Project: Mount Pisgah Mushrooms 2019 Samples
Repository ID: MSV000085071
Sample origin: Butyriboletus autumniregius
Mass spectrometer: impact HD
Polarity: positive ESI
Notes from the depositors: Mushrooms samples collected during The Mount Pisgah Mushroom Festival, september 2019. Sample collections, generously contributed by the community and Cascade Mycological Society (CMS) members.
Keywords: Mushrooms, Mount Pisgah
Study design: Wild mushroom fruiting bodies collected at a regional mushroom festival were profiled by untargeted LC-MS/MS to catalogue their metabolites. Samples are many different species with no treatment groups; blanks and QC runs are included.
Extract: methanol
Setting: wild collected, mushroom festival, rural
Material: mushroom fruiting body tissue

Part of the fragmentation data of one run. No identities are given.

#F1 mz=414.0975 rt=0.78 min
(125.9986,207)
(127.0075,142)
(185.0780,999)
(186.0837,206)
(246.0289,61)
(247.0372,94)
(274.0260,75)
(275.0344,125)
(301.0162,191)
(302.0234,142)
(332.0647,186)
(333.1035,62)
(334.1081,95)
(348.1085,88)
(360.0864,57)
(361.0993,374)
(370.1044,106)
(411.1211,72)

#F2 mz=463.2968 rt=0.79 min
(84.9982,113)
(144.0764,21)
(173.0601,220)
(174.0629,22)
(185.0794,27)
(232.1376,999)
(233.1404,90)

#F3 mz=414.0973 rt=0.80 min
(125.9989,231)
(127.0074,161)
(185.0780,999)
(186.0829,260)
(187.0750,66)
(247.0375,100)
(274.0270,58)
(275.0333,125)
(301.0140,162)
(302.0237,195)
(303.0211,63)
(332.0622,104)
(334.1124,84)
(348.1089,123)
(361.1000,291)
(370.1035,91)
(393.0427,76)
(407.0655,65)

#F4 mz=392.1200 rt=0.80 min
(91.0249,33)
(119.0230,25)
(125.9986,205)
(127.0066,160)
(170.0525,47)
(184.0704,65)
(185.0780,999)
(186.0817,87)
(187.0726,43)
(215.0432,26)
(227.0465,221)
(228.0498,43)
(229.0701,25)
(289.0511,137)
(290.0526,23)
(305.0473,25)
(348.1295,78)

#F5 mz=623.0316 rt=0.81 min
(289.9326,43)
(290.9153,35)
(331.9429,65)
(351.9509,48)
(393.9638,130)
(395.9621,37)
(413.9716,90)
(415.9653,82)
(455.9803,129)
(457.9766,55)
(475.9884,127)
(477.9842,265)
(478.9803,35)
(540.0035,779)
(541.0085,73)
(558.0143,280)
(559.0138,34)
(623.0313,999)

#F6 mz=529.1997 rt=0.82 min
(130.0404,152)
(144.0565,131)
(146.0367,102)
(156.0586,197)
(183.0711,134)
(188.0509,425)
(202.0638,120)
(229.0805,999)
(230.0829,194)
(254.0664,136)
(258.0974,221)
(271.0934,171)
(276.1089,245)
(314.0916,104)
(331.1179,438)
(332.1034,408)
(349.1292,525)
(350.1311,106)

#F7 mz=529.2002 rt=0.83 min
(130.0404,175)
(144.0569,122)
(156.0585,187)
(183.0719,113)
(188.0504,443)
(202.0650,97)
(229.0802,999)
(230.0835,146)
(254.0669,105)
(258.0980,245)
(271.0943,161)
(276.1093,218)
(303.1209,104)
(314.0910,111)
(331.1180,299)
(332.1028,386)
(349.1291,459)
(350.1310,98)

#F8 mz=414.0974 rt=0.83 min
(125.9987,182)
(127.0065,158)
(166.0649,48)
(185.0783,999)
(186.0816,201)
(187.0750,81)
(274.0291,56)
(275.0334,80)
(301.0163,84)
(302.0214,88)
(332.0618,69)
(333.1019,77)
(334.1107,86)
(348.1066,110)
(361.0983,226)
(362.1023,63)
(366.0564,48)
(370.1043,51)

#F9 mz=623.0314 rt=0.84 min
(289.9314,41)
(331.9429,77)
(351.9500,60)
(353.9452,41)
(393.9637,180)
(413.9705,82)
(415.9649,93)
(455.9825,132)
(475.9885,156)
(477.9857,308)
(540.0037,833)
(541.0072,97)
(558.0148,285)
(623.0313,999)

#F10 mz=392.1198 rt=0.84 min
(86.0667,57)
(125.9995,277)
(127.0071,162)
(164.0846,150)
(184.0699,53)
(185.0780,999)
(186.0830,108)
(196.1141,78)
(212.1111,103)
(227.0467,319)
(230.1222,289)
(231.1247,45)
(231.1531,46)
(289.0518,128)
(309.1680,244)
(339.1821,45)
(348.1277,74)
(357.1925,122)

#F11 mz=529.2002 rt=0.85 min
(130.0402,152)
(144.0571,131)
(146.0364,102)
(156.0586,234)
(183.0716,94)
(188.0510,407)
(202.0664,112)
(229.0804,999)
(230.0830,120)
(254.0663,113)
(258.0977,231)
(271.0938,142)
(276.1089,264)
(303.1227,93)
(314.0921,99)
(331.1183,292)
(332.1026,403)
(349.1297,393)

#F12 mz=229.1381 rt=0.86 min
(70.0335,218)
(84.0141,62)
(84.0505,56)
(84.9985,999)
(86.0661,471)
(116.0443,742)
(120.0528,52)
(125.9999,54)
(127.0073,555)
(128.0123,62)
(130.0245,65)
(144.0776,124)
(150.0669,61)
(154.0635,62)
(156.0585,72)
(168.0599,66)
(173.0581,85)
(183.0723,64)

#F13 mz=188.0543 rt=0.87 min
(96.9823,44)
(98.9977,140)
(106.0376,60)
(107.0454,73)
(114.0288,38)
(118.0388,106)
(138.0137,148)
(139.0212,999)
(140.0279,346)
(141.0188,32)
(142.0408,27)
(143.0492,62)
(146.0368,56)
(152.0300,421)
(153.0333,35)
(170.0423,863)
(171.0450,63)
(172.0391,30)

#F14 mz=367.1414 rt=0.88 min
(118.0388,125)
(130.0402,330)
(132.0562,162)
(144.0569,348)
(146.0367,788)
(156.0583,431)
(168.0594,182)
(170.0388,155)
(172.0397,117)
(183.0718,205)
(188.0509,999)
(189.0542,107)
(218.0483,163)
(229.0800,468)
(258.0977,202)
(276.1094,151)
(303.1212,104)
(332.1030,266)

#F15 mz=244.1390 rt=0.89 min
(83.0189,32)
(84.9984,999)
(86.0021,50)
(127.0067,30)
(137.0011,28)
(144.0784,130)
(185.0625,144)
(187.0550,21)
(244.1359,71)

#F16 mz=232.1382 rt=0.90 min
(69.0263,36)
(72.0490,224)
(73.0519,51)
(84.0514,38)
(84.9987,999)
(86.0023,34)
(86.0666,828)
(87.0693,63)
(99.9933,59)
(116.0435,44)
(127.0077,320)
(129.0018,40)
(132.0552,48)
(143.0037,45)
(144.0785,84)
(173.0596,73)
(216.1423,36)
(232.1360,59)

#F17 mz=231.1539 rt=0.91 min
(70.0331,142)
(72.0491,246)
(84.0140,45)
(84.9983,523)
(86.0027,26)
(86.0667,999)
(87.0694,46)
(91.0250,26)
(99.9932,33)
(105.0437,46)
(116.0439,373)
(118.0608,29)
(127.0068,380)
(128.0078,31)
(129.0506,38)
(143.0033,37)
(144.0787,52)
(145.0786,46)

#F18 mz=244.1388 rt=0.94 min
(83.0190,81)
(84.9984,999)
(86.0013,32)
(101.0315,34)
(129.0531,22)
(144.0784,89)
(151.0212,45)
(182.0434,113)
(185.0607,101)
(244.1383,69)

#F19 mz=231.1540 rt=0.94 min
(69.0368,60)
(70.0334,499)
(72.0487,164)
(84.9984,713)
(86.0667,802)
(99.9940,46)
(105.0425,95)
(116.0444,999)
(117.0487,58)
(119.0592,51)
(127.0078,544)
(128.0365,55)
(129.0031,49)
(137.0368,52)
(144.0792,64)
(145.0755,42)
(157.0772,56)
(173.0580,46)

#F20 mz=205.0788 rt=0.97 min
(91.0261,69)
(115.0274,170)
(117.0312,122)
(118.0391,999)
(119.0417,75)
(127.0079,44)
(130.0408,168)
(132.0189,57)
(132.0567,322)
(142.0418,229)
(143.0494,373)
(144.0570,435)
(146.0369,986)
(147.0387,74)
(159.0684,138)
(160.0545,41)
(170.0390,168)
(188.0518,95)

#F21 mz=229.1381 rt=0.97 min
(70.0335,316)
(84.9991,293)
(86.0664,363)
(99.9953,63)
(105.0474,36)
(110.0473,53)
(116.0443,999)
(117.0465,77)
(127.0072,553)
(128.0080,68)
(136.0498,41)
(138.0658,40)
(154.0628,87)
(155.0302,37)
(160.9974,37)
(185.0801,43)
(196.0884,388)
(197.0917,91)

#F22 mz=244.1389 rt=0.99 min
(83.0170,32)
(84.0497,41)
(84.9979,999)
(86.0029,114)
(86.0681,34)
(95.0609,33)
(99.0152,74)
(125.9990,40)
(127.0073,36)
(141.0273,37)
(144.0784,101)
(169.0195,45)
(169.0697,36)
(173.0748,33)
(185.0612,123)
(187.0554,60)
(228.0560,49)
(244.1377,106)

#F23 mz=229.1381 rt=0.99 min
(70.0330,321)
(71.0367,49)
(84.0508,40)
(84.9992,143)
(86.0662,315)
(99.9908,75)
(116.0437,999)
(122.0702,42)
(127.0067,619)
(128.0111,35)
(129.0009,38)
(129.0496,57)
(142.0618,63)
(143.0031,46)
(144.0559,37)
(150.0667,42)
(182.0781,56)
(196.0863,56)

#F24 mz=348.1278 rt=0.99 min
(91.0255,152)
(119.0234,283)
(124.9912,36)
(125.9986,474)
(127.0071,274)
(141.9980,32)
(157.0441,36)
(170.0524,41)
(183.0710,196)
(184.0767,78)
(185.0781,999)
(186.0800,107)
(187.0740,75)
(217.0616,132)
(245.0587,728)
(246.0621,88)
(261.0546,114)
(304.1366,196)

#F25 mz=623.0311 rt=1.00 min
(185.0780,46)
(331.9431,98)
(351.9507,47)
(353.9458,39)
(393.9639,170)
(413.9710,107)
(415.9656,107)
(455.9822,147)
(475.9899,153)
(477.9839,314)
(540.0039,766)
(541.0056,79)
(558.0137,242)
(623.0309,999)

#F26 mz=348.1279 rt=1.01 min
(91.0250,172)
(98.9855,64)
(119.0229,256)
(125.9991,550)
(127.0065,260)
(157.0448,36)
(170.0530,37)
(183.0712,192)
(184.0744,60)
(185.0784,999)
(186.0811,114)
(187.0763,37)
(217.0627,174)
(227.0467,41)
(245.0584,691)
(246.0611,107)
(261.0549,73)
(304.1365,172)

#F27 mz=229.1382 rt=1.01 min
(70.0329,257)
(72.0500,69)
(84.9300,44)
(84.9977,162)
(86.0660,229)
(116.0441,999)
(125.9980,44)
(127.0078,670)
(129.0767,87)
(149.0707,40)
(150.0690,72)
(170.0589,51)
(173.0596,46)
(175.0935,41)
(185.0769,60)
(186.0863,189)
(196.0869,54)
(229.1368,104)

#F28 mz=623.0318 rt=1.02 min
(185.0785,103)
(289.9312,36)
(331.9417,87)
(351.9494,61)
(353.9455,37)
(393.9631,165)
(413.9710,73)
(415.9663,105)
(455.9809,172)
(457.9761,42)
(475.9888,154)
(477.9848,282)
(540.0036,725)
(541.0060,71)
(558.0166,233)
(576.2498,73)
(623.0311,999)

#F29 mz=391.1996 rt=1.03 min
(86.0671,77)
(116.0447,74)
(163.0547,74)
(164.0860,294)
(170.0596,101)
(194.0984,149)
(212.1089,205)
(216.1057,71)
(229.0623,82)
(230.1224,999)
(231.1254,138)
(257.0588,183)
(289.0853,128)
(307.1535,272)
(308.1547,84)
(309.1691,349)
(355.1768,306)
(373.1858,72)

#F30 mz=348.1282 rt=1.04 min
(91.0248,227)
(119.0233,243)
(120.9846,37)
(124.9918,38)
(125.9992,512)
(127.0068,186)
(141.9958,34)
(183.0708,167)
(184.0758,64)
(185.0788,999)
(186.0798,78)
(187.0751,30)
(217.0614,125)
(227.0487,33)
(245.0587,596)
(246.0606,70)
(261.0510,45)
(304.1348,160)

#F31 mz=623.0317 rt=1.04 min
(185.0785,69)
(289.9294,42)
(331.9439,89)
(351.9506,58)
(353.9441,44)
(393.9630,133)
(413.9708,92)
(415.9679,90)
(455.9839,132)
(457.9804,39)
(475.9888,157)
(477.9833,261)
(540.0033,761)
(541.0059,84)
(558.0139,213)
(576.2556,38)
(623.0308,999)

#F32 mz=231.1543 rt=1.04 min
(70.0343,98)
(72.0494,999)
(84.0504,91)
(84.9979,509)
(86.0672,496)
(91.0248,96)
(105.0416,83)
(115.0288,85)
(116.0443,482)
(127.0073,768)
(128.0104,80)
(131.0612,113)
(132.0756,98)
(141.0453,88)
(145.0784,91)
(157.0790,80)
(159.0929,80)
(186.0857,77)

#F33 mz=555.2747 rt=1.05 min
(145.0271,60)
(150.0687,146)
(164.0859,134)
(180.0819,78)
(210.0947,140)
(230.1206,70)
(307.1538,263)
(308.1555,97)
(309.1696,999)
(310.1741,189)
(321.1682,101)
(337.1671,101)
(339.1796,392)
(340.1855,107)
(355.1780,109)
(357.1908,186)
(499.2252,62)
(501.2405,123)

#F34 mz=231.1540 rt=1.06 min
(70.0324,38)
(72.0491,999)
(73.0530,64)
(84.0512,41)
(84.9983,164)
(86.0671,199)
(99.9933,58)
(105.0421,41)
(116.0434,85)
(119.0596,31)
(127.0069,381)
(128.0076,35)
(129.0041,38)
(132.0767,47)
(143.0056,48)
(145.0759,32)
(150.0684,42)
(157.0778,54)

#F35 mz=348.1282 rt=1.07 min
(91.0252,157)
(119.0231,186)
(125.9993,478)
(127.0061,208)
(141.9955,42)
(157.0441,34)
(170.0517,40)
(183.0709,195)
(184.0773,68)
(185.0784,999)
(186.0826,75)
(187.0758,64)
(217.0639,121)
(245.0583,685)
(246.0607,108)
(261.0538,39)
(289.0506,32)
(304.1359,186)

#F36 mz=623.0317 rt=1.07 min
(290.9141,40)
(329.9488,51)
(331.9423,86)
(351.9531,67)
(393.9628,184)
(413.9702,95)
(415.9659,101)
(455.9821,151)
(457.9805,48)
(475.9912,173)
(477.9850,299)
(540.0039,887)
(541.0063,82)
(558.0156,243)
(623.0316,999)

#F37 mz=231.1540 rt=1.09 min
(70.0337,101)
(72.0490,999)
(84.9299,60)
(84.9987,256)
(86.0663,242)
(91.0238,65)
(105.0433,116)
(116.0426,155)
(127.0075,600)
(128.0161,57)
(131.0587,55)
(132.0792,49)
(142.0518,67)
(145.0776,53)
(157.0810,56)
(159.0923,58)
(186.0883,65)
(187.1266,90)

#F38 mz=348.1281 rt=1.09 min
(91.0249,158)
(119.0226,177)
(120.9876,37)
(124.9904,48)
(125.9993,407)
(127.0059,222)
(183.0705,164)
(184.0757,60)
(185.0783,999)
(186.0804,99)
(187.0753,39)
(216.0540,33)
(217.0620,124)
(245.0581,626)
(246.0611,56)
(247.0532,31)
(261.0552,91)
(304.1346,166)

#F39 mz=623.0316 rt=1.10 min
(289.9336,60)
(331.9428,98)
(351.9509,57)
(393.9633,155)
(413.9696,87)
(415.9641,112)
(455.9832,133)
(475.9911,159)
(477.9854,290)
(540.0040,791)
(541.0088,90)
(558.0165,250)
(623.0319,999)

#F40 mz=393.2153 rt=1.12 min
(150.0683,476)
(154.0618,103)
(159.0661,109)
(164.0867,154)
(180.0815,189)
(182.0971,207)
(198.0945,311)
(210.0954,101)
(216.1056,899)
(217.1099,142)
(230.1216,510)
(231.1549,132)
(307.1563,189)
(309.1682,999)
(310.1751,119)
(339.1798,336)
(355.1773,224)
(357.1928,339)

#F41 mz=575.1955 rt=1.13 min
(115.0114,319)
(135.0560,135)
(145.0776,319)
(169.0779,144)
(185.0788,999)
(187.0940,138)
(197.0618,340)
(201.0735,157)
(205.1030,131)
(219.0826,271)
(233.1017,350)
(243.0844,130)
(261.0968,496)
(279.1062,141)
(337.1183,138)
(411.1578,731)
(412.1595,175)
(534.2392,620)

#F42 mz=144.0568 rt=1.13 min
(89.0065,28)
(90.0174,54)
(91.0247,228)
(92.0290,29)
(103.0272,45)
(105.0158,25)
(113.0005,48)
(115.0270,563)
(116.0310,145)
(117.0326,258)
(118.0480,39)
(126.0122,47)
(127.0291,55)
(128.0232,82)
(129.0344,48)
(140.0233,27)
(142.0406,116)
(144.0562,999)

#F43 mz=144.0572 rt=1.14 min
(65.0071,29)
(77.0078,44)
(84.0153,34)
(89.0099,54)
(90.0160,47)
(91.0249,241)
(92.0257,41)
(103.0254,42)
(113.0049,66)
(115.0281,605)
(116.0325,150)
(117.0311,378)
(118.0455,42)
(127.0294,126)
(128.0274,113)
(129.0290,42)
(142.0405,170)
(144.0566,999)

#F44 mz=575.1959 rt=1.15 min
(105.0423,164)
(115.0118,519)
(145.0780,277)
(147.0582,187)
(173.0758,180)
(185.0779,999)
(187.0923,339)
(197.0632,694)
(205.1049,163)
(215.0889,291)
(217.1035,167)
(219.0465,175)
(219.0834,235)
(233.0991,304)
(261.0980,564)
(279.1069,221)
(411.1568,677)
(534.2418,471)

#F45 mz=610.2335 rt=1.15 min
(115.0124,98)
(159.0941,53)
(173.0746,56)
(187.0910,59)
(197.0616,130)
(215.0887,96)
(219.0816,111)
(233.1014,125)
(245.1004,51)
(261.0979,265)
(279.1078,102)
(337.1204,58)
(393.1443,74)
(411.1577,999)
(412.1601,212)
(413.1708,61)
(451.1541,92)
(575.1938,96)

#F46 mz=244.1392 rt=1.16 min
(81.0397,23)
(83.0211,61)
(84.0521,21)
(84.9990,999)
(98.9489,23)
(101.0299,34)
(107.0195,28)
(119.0597,23)
(131.0590,23)
(144.0582,87)
(144.0789,106)
(153.0353,21)
(167.0802,21)
(185.0605,100)
(187.0542,50)
(244.1418,24)

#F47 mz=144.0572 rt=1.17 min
(77.0071,59)
(90.0172,47)
(91.0254,241)
(92.0271,74)
(102.0148,44)
(103.0264,54)
(111.9936,51)
(113.0044,50)
(115.0281,604)
(116.0310,184)
(117.0347,405)
(118.0393,63)
(126.0213,70)
(127.0289,172)
(128.0243,108)
(129.0240,42)
(142.0412,149)
(144.0570,999)

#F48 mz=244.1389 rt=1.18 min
(83.0196,63)
(84.9981,999)
(86.0027,66)
(101.0307,45)
(144.0591,37)
(144.0779,104)
(185.0608,138)
(187.0577,42)
(188.0557,25)

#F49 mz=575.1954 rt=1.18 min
(111.0165,229)
(115.0125,469)
(145.0417,197)
(145.0774,334)
(147.0580,268)
(159.0944,218)
(173.0766,272)
(185.0778,494)
(187.0909,422)
(197.0631,569)
(215.0887,365)
(219.0833,277)
(233.1020,458)
(261.0974,471)
(279.1096,217)
(337.1158,221)
(411.1572,999)
(412.1604,328)

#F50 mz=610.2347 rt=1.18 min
(111.0176,68)
(115.0124,147)
(173.0746,60)
(187.0920,88)
(197.0621,186)
(215.0885,81)
(219.0838,111)
(233.1015,143)
(261.0975,229)
(262.1008,62)
(279.1092,142)
(337.1156,72)
(393.1464,79)
(411.1575,999)
(412.1615,240)
(413.1671,53)
(451.1568,101)
(575.1915,78)

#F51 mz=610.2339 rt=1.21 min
(111.0164,49)
(115.0124,127)
(145.0783,78)
(147.0571,49)
(173.0751,48)
(197.0628,153)
(215.0883,97)
(219.0845,81)
(233.1017,185)
(243.0864,46)
(261.0980,298)
(279.1097,151)
(337.1180,72)
(393.1516,66)
(411.1581,999)
(412.1627,197)
(451.1524,96)
(575.1949,85)

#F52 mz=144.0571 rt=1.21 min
(84.0142,113)
(91.0234,379)
(100.0213,82)
(103.9836,89)
(111.9965,75)
(113.0009,195)
(115.0275,882)
(116.0325,221)
(117.0421,602)
(126.0211,77)
(127.0268,142)
(128.0240,202)
(142.0452,159)
(144.0569,999)

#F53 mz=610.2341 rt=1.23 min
(115.0125,138)
(145.0779,63)
(173.0759,65)
(175.0912,63)
(187.0923,60)
(191.0862,48)
(197.0621,134)
(215.0885,99)
(219.0847,106)
(233.1003,167)
(261.0974,245)
(279.1112,178)
(337.1177,90)
(393.1443,66)
(411.1572,999)
(412.1616,253)
(451.1550,65)
(575.1929,105)

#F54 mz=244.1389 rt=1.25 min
(83.0185,114)
(84.0498,29)
(84.9982,999)
(86.0017,43)
(101.0316,78)
(144.0799,78)
(146.0384,29)
(185.0605,143)
(188.0492,22)
(244.1380,31)

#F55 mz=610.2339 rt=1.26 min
(115.0119,80)
(145.0770,61)
(173.0778,55)
(187.0925,49)
(197.0624,149)
(215.0897,112)
(219.0842,97)
(233.1010,95)
(261.0980,187)
(273.0969,59)
(279.1095,152)
(301.0948,47)
(337.1163,80)
(393.1456,85)
(411.1576,999)
(412.1607,201)
(451.1484,98)
(575.1963,90)

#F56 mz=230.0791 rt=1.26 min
(68.0194,42)
(95.0210,41)
(95.0435,38)
(99.9939,95)
(101.9894,46)
(111.0269,46)
(117.0470,50)
(127.0068,999)
(128.0094,145)
(128.9887,47)
(142.0501,42)
(143.0043,116)
(143.0597,91)
(144.0546,61)
(156.0608,46)
(172.0729,42)
(185.0791,61)
(186.0874,67)

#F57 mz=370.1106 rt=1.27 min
(110.9526,60)
(127.9991,72)
(147.9838,174)
(148.9915,49)
(163.9799,637)
(185.0782,61)
(191.9778,193)
(192.0374,761)
(193.0404,73)
(207.0609,173)
(251.0632,78)
(252.0620,47)
(283.0381,999)
(284.0358,71)
(285.0388,48)
(296.0700,795)
(297.0758,49)
(326.1175,53)

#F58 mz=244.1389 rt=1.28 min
(83.0187,205)
(84.9983,999)
(86.0026,29)
(101.0316,95)
(144.0781,44)
(185.0610,102)
(244.1391,32)

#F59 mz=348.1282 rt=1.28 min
(91.0253,186)
(119.0230,284)
(124.9917,32)
(125.9991,496)
(127.0062,260)
(127.9970,36)
(157.0441,27)
(183.0721,177)
(184.0772,68)
(185.0784,999)
(186.0806,88)
(187.0752,46)
(217.0621,154)
(218.0656,28)
(245.0585,845)
(246.0607,101)
(261.0540,70)
(304.1358,221)

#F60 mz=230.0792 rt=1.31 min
(69.0254,85)
(84.9987,57)
(91.0246,43)
(95.0188,55)
(99.9917,58)
(105.0385,65)
(113.9391,45)
(121.0739,45)
(127.0073,999)
(128.0094,117)
(128.9991,50)
(137.0723,43)
(143.0063,119)
(143.0631,81)
(157.0770,44)
(158.0745,46)
(159.0902,45)
(186.0855,48)

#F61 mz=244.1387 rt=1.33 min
(83.0189,211)
(84.9985,999)
(86.0024,40)
(101.0315,70)
(144.0784,55)
(185.0606,111)
(244.1384,29)

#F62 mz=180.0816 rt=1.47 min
(77.0080,56)
(91.0252,99)
(93.0403,87)
(95.0221,32)
(96.9682,24)
(103.0262,522)
(104.0304,100)
(105.0186,69)
(105.0436,20)
(119.0504,23)
(120.0547,999)
(121.0379,55)
(121.0584,104)

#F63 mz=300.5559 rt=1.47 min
(124.9917,112)
(125.9989,412)
(127.0077,534)
(148.9987,141)
(150.0082,88)
(170.0540,184)
(176.9965,125)
(185.0775,999)
(186.0821,147)
(197.0916,320)
(229.0703,181)
(242.0426,381)
(243.0433,99)
(256.1677,158)
(270.0378,213)
(280.0233,172)
(298.0349,497)
(299.0383,82)

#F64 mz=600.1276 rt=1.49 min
(127.0076,209)
(185.0783,399)
(301.0160,183)
(405.0465,172)
(423.0568,150)
(451.0526,191)
(453.0720,188)
(454.0707,81)
(479.0515,875)
(480.0525,287)
(497.0591,141)
(512.1443,300)
(513.1474,154)
(538.1250,999)
(539.1282,234)
(556.1368,646)
(557.1377,205)
(558.1373,89)

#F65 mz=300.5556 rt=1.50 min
(125.9990,519)
(127.0059,365)
(148.9999,301)
(150.0072,108)
(151.9793,69)
(170.0541,313)
(176.9965,201)
(185.0781,999)
(186.0818,246)
(197.0909,168)
(229.0707,168)
(242.0424,560)
(252.0279,122)
(270.0375,372)
(271.0426,87)
(280.0215,78)
(297.0237,78)
(298.0346,598)

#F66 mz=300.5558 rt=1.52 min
(125.9990,461)
(127.0062,216)
(149.0012,234)
(150.0077,89)
(170.0530,237)
(176.9970,169)
(185.0783,999)
(186.0843,115)
(229.0711,175)
(242.0417,552)
(243.0452,121)
(252.0275,80)
(269.0300,141)
(270.0374,341)
(271.0380,69)
(297.0260,92)
(298.0346,523)
(299.0391,90)

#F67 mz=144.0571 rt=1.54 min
(77.0069,143)
(84.0116,42)
(90.0182,45)
(95.0199,45)
(103.0263,53)
(113.0034,100)
(115.0274,519)
(116.0328,112)
(117.0322,118)
(127.0288,75)
(128.0234,221)
(129.0237,103)
(142.0409,176)
(144.0562,999)

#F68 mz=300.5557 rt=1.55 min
(125.9995,438)
(127.0069,155)
(149.0002,233)
(150.0082,100)
(170.0521,199)
(176.9975,114)
(185.0782,999)
(186.0833,147)
(229.0703,154)
(242.0411,539)
(243.0453,94)
(269.0316,81)
(270.0386,252)
(271.0421,103)
(280.0244,91)
(297.0272,82)
(298.0347,649)
(299.0401,134)

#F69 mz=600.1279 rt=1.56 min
(127.0070,214)
(185.0779,364)
(285.0201,91)
(301.0167,255)
(395.0638,87)
(405.0472,141)
(423.0582,179)
(451.0525,157)
(453.0712,196)
(479.0511,799)
(480.0529,218)
(497.0586,204)
(512.1456,220)
(538.1260,999)
(539.1284,319)
(540.1263,114)
(556.1363,816)
(557.1392,215)

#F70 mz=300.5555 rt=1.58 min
(125.9990,533)
(127.0065,146)
(149.0003,279)
(150.0079,83)
(170.0535,254)
(176.9970,205)
(185.0785,999)
(186.0834,117)
(229.0713,128)
(242.0419,564)
(243.0453,105)
(252.0256,71)
(269.0326,71)
(270.0384,242)
(271.0436,80)
(280.0248,73)
(298.0347,548)
(299.0420,82)

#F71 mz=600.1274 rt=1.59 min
(127.0071,240)
(185.0774,356)
(301.0165,293)
(405.0458,103)
(423.0573,153)
(451.0541,166)
(453.0665,237)
(479.0501,960)
(480.0560,199)
(497.0607,172)
(512.1425,238)
(513.1479,75)
(538.1261,999)
(539.1281,280)
(540.1272,101)
(556.1360,735)
(557.1388,209)
(558.1402,100)

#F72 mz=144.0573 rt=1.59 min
(77.0099,104)
(89.0082,28)
(90.0166,86)
(91.0240,75)
(95.0209,60)
(103.0266,127)
(104.0247,27)
(105.0195,88)
(115.0281,410)
(116.0359,33)
(117.0320,135)
(118.0371,71)
(126.0225,73)
(127.0289,145)
(128.0259,219)
(129.0296,57)
(142.0417,134)
(144.0561,999)

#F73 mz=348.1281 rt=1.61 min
(91.0249,201)
(119.0234,252)
(120.9843,41)
(125.9997,500)
(127.0064,244)
(141.9950,35)
(170.0540,39)
(183.0712,195)
(184.0775,105)
(185.0783,999)
(186.0813,75)
(187.0754,50)
(217.0615,149)
(245.0591,804)
(246.0628,94)
(247.0551,38)
(261.0553,95)
(304.1357,189)

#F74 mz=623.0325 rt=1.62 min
(289.9294,42)
(331.9442,84)
(351.9489,57)
(353.9467,38)
(393.9630,156)
(413.9691,94)
(415.9658,120)
(455.9819,121)
(457.9784,54)
(475.9886,164)
(477.9849,295)
(478.9849,41)
(535.0378,40)
(540.0032,769)
(541.0091,83)
(558.0143,254)
(623.0316,999)
